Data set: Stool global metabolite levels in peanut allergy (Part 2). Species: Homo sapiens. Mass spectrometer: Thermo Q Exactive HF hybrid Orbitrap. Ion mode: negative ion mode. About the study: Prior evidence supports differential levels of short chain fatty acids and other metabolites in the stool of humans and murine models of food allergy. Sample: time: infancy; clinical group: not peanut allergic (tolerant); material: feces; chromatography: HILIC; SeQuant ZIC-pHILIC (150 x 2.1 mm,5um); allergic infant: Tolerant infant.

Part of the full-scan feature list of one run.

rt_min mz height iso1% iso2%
19.64 94.9965 3.9e4 - -
19.66 93.0003 7.4e4 - -
19.66 93.0178 4.2e4 - -
19.68 101.0234 5.3e4 - -
19.70 117.0185 4.0e4 - -
19.70 116.9277 4.0e4 - -
19.74 89.0080 5.2e4 - -
19.76 91.0388 6.8e4 - -
19.76 94.9626 3.8e4 - -
19.83 94.9919 8.7e4 - -
19.83 89.0384 5.7e4 - -
19.85 122.9667 1.6e5 - -
19.87 94.9631 4.0e4 - -
19.89 105.9350 4.5e4 - -
19.91 93.0178 4.1e4 - -
19.98 129.0550 4.9e4 - -
20.00 91.0389 6.8e4 - -
20.09 101.0598 1.5e5 - -
20.09 171.1385 7.9e4 10 -
20.15 96.9763 3.8e4 - -
20.17 94.9919 9.5e4 - -
20.19 105.9350 3.7e4 - -
20.21 89.0386 5.5e4 - -
20.24 96.9762 4.0e4 - -
20.24 75.0076 3.7e4 - -
20.32 96.9763 4.3e4 - -
20.34 101.0234 5.0e4 - -
20.38 195.0858 3.7e4 - -
20.43 89.0080 5.4e4 - -
20.47 105.9350 4.0e4 - -
20.49 91.0389 7.5e4 - -
20.49 94.9626 4.2e4 - -
20.49 93.0178 4.2e4 - -
20.55 96.9591 4.1e4 - -
20.55 111.0192 3.7e4 - -
20.57 94.9919 1.1e5 - -
20.64 101.0234 5.2e4 - -
20.66 212.1149 7.8e4 - -
20.66 111.0191 3.8e4 - -
20.79 134.9604 8.1e4 - -
